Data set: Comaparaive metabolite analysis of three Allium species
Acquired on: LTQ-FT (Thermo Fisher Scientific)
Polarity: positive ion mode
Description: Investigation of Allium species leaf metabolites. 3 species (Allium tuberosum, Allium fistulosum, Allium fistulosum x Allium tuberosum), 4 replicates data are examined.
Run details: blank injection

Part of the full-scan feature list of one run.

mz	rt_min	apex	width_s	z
316.092	37.94	1.4e5	57	-
224.012	37.94	6.9e4	9	-
379.038	37.98	8.2e4	265	-
235.180	38.01	3.9e5	22	1
224.012	38.01	8.1e4	29	-
224.012	38.19	8.0e4	18	-
236.184	38.19	5.5e4	11	-
235.181	38.34	3.6e5	9	-
235.181	38.47	3.5e5	7	-
224.012	38.50	7.8e4	20	-
379.039	38.50	7.1e4	13	-
235.180	38.53	4.0e5	17	-
810.399	38.62	8.0e4	13	-
235.180	38.65	4.1e5	11	-
540.947	38.65	7.4e4	232	-
224.012	38.80	7.6e4	11	-
236.184	38.90	6.7e4	7	-
235.180	39.02	4.2e5	20	-
224.012	39.05	7.8e4	20	-
235.181	39.21	4.0e5	7	-
235.180	39.27	4.6e5	8	-
236.184	39.36	5.6e4	13	-
224.012	39.55	6.6e4	11	-
317.090	39.61	9.6e4	131	-
315.096	39.61	7.9e4	42	-
224.012	39.64	7.9e4	15	-
379.040	39.67	7.2e4	15	-
235.180	39.73	4.2e5	35	-
235.181	39.88	4.1e5	6	-
224.012	40.16	7.6e4	61	-
235.181	40.25	4.4e5	31	1
315.093	40.44	8.3e5	214	-
235.181	40.44	3.8e5	7	-
317.090	40.56	1.1e5	50	-
235.180	40.59	4.3e5	18	-
236.184	40.72	6.7e4	48	-
224.012	40.84	6.6e4	15	-
235.180	41.02	4.4e5	26	-
235.181	41.08	4.3e5	7	-
235.181	41.32	4.4e5	13	-
315.089	41.39	5.2e4	75	-
682.090	41.63	6.9e4	251	-
810.433	41.63	5.7e4	385	-
236.184	41.66	7.0e4	55	-
315.096	41.75	9.6e4	57	-
315.093	41.78	9.6e5	96	1
235.180	41.78	5.1e5	7	-
235.181	41.97	5.1e5	35	-
316.093	42.13	2.1e5	271	1
224.012	42.16	6.6e4	30	-
317.090	42.22	1.2e5	105	-
315.089	42.22	5.4e4	29	1
315.096	42.25	1.0e5	17	-
465.127	42.25	7.8e4	179	1
810.903	42.28	8.2e4	15	-
236.184	42.34	5.8e4	9	-
235.180	42.49	5.1e5	16	-
480.157	42.49	8.9e4	33	-
236.184	42.58	7.7e4	22	-
810.903	42.65	7.9e4	26	-
235.181	42.68	4.8e5	11	-
540.948	42.71	8.4e4	308	-
236.184	42.77	7.1e4	15	-
235.181	42.89	4.6e5	8	1
235.180	43.02	5.1e5	24	-
235.183	43.08	5.7e4	7	-
391.109	43.23	9.5e4	282	-
236.185	43.26	7.0e4	13	-
236.184	43.32	8.4e4	29	-
609.272	43.41	2.0e5	26	-
469.354	43.44	7.3e4	262	-
235.181	43.50	5.1e5	7	-
464.130	43.50	1.2e5	129	-
235.181	43.56	5.9e5	26	-
235.181	43.87	5.5e5	11	1
480.158	43.90	8.9e4	46	1
390.112	43.99	1.6e5	315	-
540.613	44.02	9.8e4	590	1
235.181	44.12	6.0e5	26	1
463.131	44.21	5.2e5	245	-
391.109	44.21	1.0e5	19	-
469.354	44.21	7.1e4	28	1
390.112	44.31	1.8e5	19	-
464.131	44.31	1.4e5	77	1
236.184	44.34	8.9e4	19	-
465.128	44.37	1.1e5	121	-
235.181	44.53	5.9e5	27	1
609.272	44.53	2.2e5	30	1
389.116	44.66	5.4e4	351	-
469.354	44.72	6.0e4	11	-
810.434	44.72	5.6e4	19	2
235.181	44.81	5.3e5	8	1
390.112	44.81	1.8e5	21	-
465.128	44.81	1.0e5	23	-
463.131	44.84	5.4e5	25	-
235.181	44.88	6.3e5	15	1
380.034	45.03	2.3e5	9	-
465.128	45.13	1.1e5	21	-
391.109	45.13	1.0e5	21	-
235.181	45.16	6.4e5	23	1
